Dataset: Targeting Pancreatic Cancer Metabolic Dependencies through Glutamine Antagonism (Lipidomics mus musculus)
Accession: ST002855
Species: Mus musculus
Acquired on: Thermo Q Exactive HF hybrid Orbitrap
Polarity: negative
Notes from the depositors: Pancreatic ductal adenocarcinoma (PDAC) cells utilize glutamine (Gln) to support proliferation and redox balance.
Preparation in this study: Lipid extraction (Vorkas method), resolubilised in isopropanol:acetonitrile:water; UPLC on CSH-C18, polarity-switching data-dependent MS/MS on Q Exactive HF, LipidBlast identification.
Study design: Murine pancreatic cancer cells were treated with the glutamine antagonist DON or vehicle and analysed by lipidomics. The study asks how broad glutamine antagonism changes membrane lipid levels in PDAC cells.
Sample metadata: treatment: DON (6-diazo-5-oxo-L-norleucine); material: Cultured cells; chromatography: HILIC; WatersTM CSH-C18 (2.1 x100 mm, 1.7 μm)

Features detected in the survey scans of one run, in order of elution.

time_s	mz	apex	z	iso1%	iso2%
1046	767.689	1.3e4	-	-	-
1046	901.643	7.0e3	-	-	-
1047	824.618	3.1e4	1	39	-
1047	764.714	1.1e4	-	-	-
1049	971.644	1.7e4	-	-	-
1049	469.318	8.1e3	-	-	-
1050	805.624	7.0e4	1	61	21
1050	907.820	1.0e4	-	-	-
1050	835.636	6.0e3	-	-	-
1051	968.670	4.7e4	-	-	-
1051	879.607	2.5e4	1	62	-
1051	374.992	6.0e3	-	-	-
1052	759.618	5.9e4	1	57	18
1052	796.598	3.9e4	-	-	-
1052	822.641	2.3e4	-	-	-
1052	852.633	1.5e4	-	-	-
1052	374.327	1.3e4	-	-	-
1054	766.730	3.1e4	1	56	-
1054	810.756	3.0e4	1	60	-
1054	813.731	3.0e4	1	47	-
1054	769.705	2.2e4	1	52	-
1054	657.586	1.3e4	-	-	-
1054	786.712	1.2e4	-	-	-
1054	879.666	9.6e3	-	-	-
1054	1118.867	8.4e3	-	-	-
1055	970.674	1.6e4	1	39	-
1056	909.651	1.1e4	-	-	-
1058	877.664	2.6e4	-	-	-
1058	687.579	1.1e4	-	-	-
1059	969.672	3.5e4	-	-	-
1059	521.530	1.1e4	-	-	-
1059	1015.859	7.2e3	-	-	-
1060	619.567	7.6e3	-	-	-
1060	988.794	6.9e3	-	-	-
1060	660.551	6.2e3	-	-	-
1061	594.164	9.4e3	-	-	-
1061	658.589	7.4e3	-	-	-
1061	609.583	6.9e3	-	-	-
1063	477.197	8.0e3	-	-	-
1063	613.397	6.7e3	-	-	-
1063	395.266	6.4e3	-	-	-
1063	367.274	6.0e3	-	-	-
1064	780.746	1.9e4	1	56	-
1064	744.455	1.3e4	-	-	-
1064	783.720	1.0e4	-	-	-
1064	567.536	7.0e3	-	-	-
1064	836.618	6.9e3	-	-	-
1064	607.567	6.8e3	-	-	-
1064	372.972	6.8e3	-	-	-
1064	511.149	6.5e3	-	-	-
1065	905.830	2.3e4	-	-	-
1065	908.648	1.6e4	-	-	-
1065	405.304	1.5e4	-	-	-
1065	391.153	1.4e4	-	-	-
1065	529.273	1.0e4	-	-	-
1065	633.583	7.1e3	-	-	-
1067	446.358	1.5e4	-	-	-
1067	792.745	1.4e4	-	-	-
1067	863.690	9.2e3	1	83	-
1068	621.583	9.6e3	-	-	-
1068	740.447	7.1e3	-	-	-
1068	890.710	6.0e3	-	-	-
1069	701.594	2.1e4	1	65	-
1069	463.346	1.9e4	-	-	-
1069	878.666	1.7e4	-	-	-
1069	453.304	1.7e4	-	-	-
1069	786.502	1.4e4	-	-	-
1069	932.878	1.3e4	-	-	-
1069	949.808	1.3e4	1	65	-
1069	924.796	1.3e4	-	-	-
1069	635.599	8.0e3	-	-	-
1071	833.658	2.0e4	1	51	-
1071	612.394	1.8e4	-	-	-
1071	535.546	1.6e4	-	-	-
1071	391.426	1.6e4	-	-	-
1071	473.177	1.2e4	-	-	-
1071	659.548	1.2e4	-	-	-
1071	465.170	9.0e3	-	-	-
1071	516.427	8.8e3	-	-	-
1071	623.598	8.6e3	-	-	-
1071	374.318	7.3e3	-	-	-
1072	789.611	2.1e4	-	-	-
1072	630.369	1.3e4	-	-	-
1072	405.268	1.1e4	-	-	-
1072	539.338	9.0e3	-	-	-
1072	488.396	8.7e3	-	-	-
1072	1119.869	7.6e3	-	-	-
1073	794.761	3.8e4	1	60	-
1073	847.671	3.8e4	-	-	-
1073	838.787	2.2e4	1	57	-
1073	797.736	2.2e4	-	-	-
1073	383.175	1.1e4	-	-	-
1073	359.155	9.7e3	-	-	-
1073	369.997	7.6e3	-	-	-
1073	788.652	6.3e3	-	-	-
1073	481.209	5.9e3	-	-	-
1075	697.438	7.1e3	-	-	-
1076	565.348	1.0e4	-	-	-
1076	554.370	9.2e3	-	-	-
1076	787.505	9.0e3	-	-	-
